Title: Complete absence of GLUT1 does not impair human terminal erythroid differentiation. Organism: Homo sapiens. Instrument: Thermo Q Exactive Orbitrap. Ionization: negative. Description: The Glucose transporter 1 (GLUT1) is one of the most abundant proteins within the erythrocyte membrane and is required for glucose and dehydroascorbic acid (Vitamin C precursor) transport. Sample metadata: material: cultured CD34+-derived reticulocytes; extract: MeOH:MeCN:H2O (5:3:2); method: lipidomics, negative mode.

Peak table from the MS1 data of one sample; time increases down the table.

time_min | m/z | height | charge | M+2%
2.23 | 166.039 | 4.6e4 | - | -
2.23 | 167.037 | 3.9e4 | - | -
2.23 | 150.008 | 3.3e4 | - | -
2.23 | 401.164 | 2.3e4 | - | -
2.24 | 683.323 | 4.6e4 | - | -
2.24 | 323.259 | 2.7e4 | - | -
2.24 | 449.328 | 1.8e4 | - | -
2.24 | 309.244 | 1.8e4 | - | -
2.24 | 249.150 | 1.2e4 | - | -
2.24 | 307.195 | 1.3e5 | - | -
2.24 | 291.197 | 7.6e4 | - | -
2.24 | 313.275 | 5.1e4 | - | -
2.24 | 647.320 | 3.3e4 | - | -
2.24 | 639.263 | 3.0e4 | - | -
2.24 | 592.326 | 2.5e4 | - | -
2.25 | 630.342 | 5.6e4 | - | -
2.25 | 582.281 | 4.3e4 | - | -
2.25 | 585.256 | 1.9e4 | - | -
2.25 | 1109.723 | 1.6e4 | - | -
2.25 | 152.910 | 1.5e4 | - | -
2.25 | 214.144 | 1.2e4 | - | -
2.27 | 504.309 | 1.2e5 | - | -
2.27 | 421.203 | 1.0e5 | - | -
2.27 | 424.177 | 9.1e4 | 1 | -
2.27 | 136.056 | 8.3e4 | - | -
2.27 | 267.233 | 6.7e4 | - | -
2.27 | 513.309 | 6.4e4 | - | -
2.27 | 429.286 | 5.4e4 | - | -
2.27 | 557.335 | 4.8e4 | - | -
2.27 | 409.236 | 4.3e4 | - | -
2.27 | 183.011 | 4.1e4 | - | -
2.27 | 355.286 | 2.7e4 | - | -
2.27 | 439.125 | 2.5e4 | - | -
2.27 | 620.321 | 2.4e4 | - | -
2.27 | 561.310 | 2.2e4 | - | -
2.27 | 174.933 | 1.7e4 | - | -
2.27 | 437.177 | 1.5e4 | - | -
2.27 | 177.859 | 1.5e4 | - | -
2.27 | 139.075 | 1.3e4 | - | -
2.27 | 224.032 | 1.2e4 | - | -
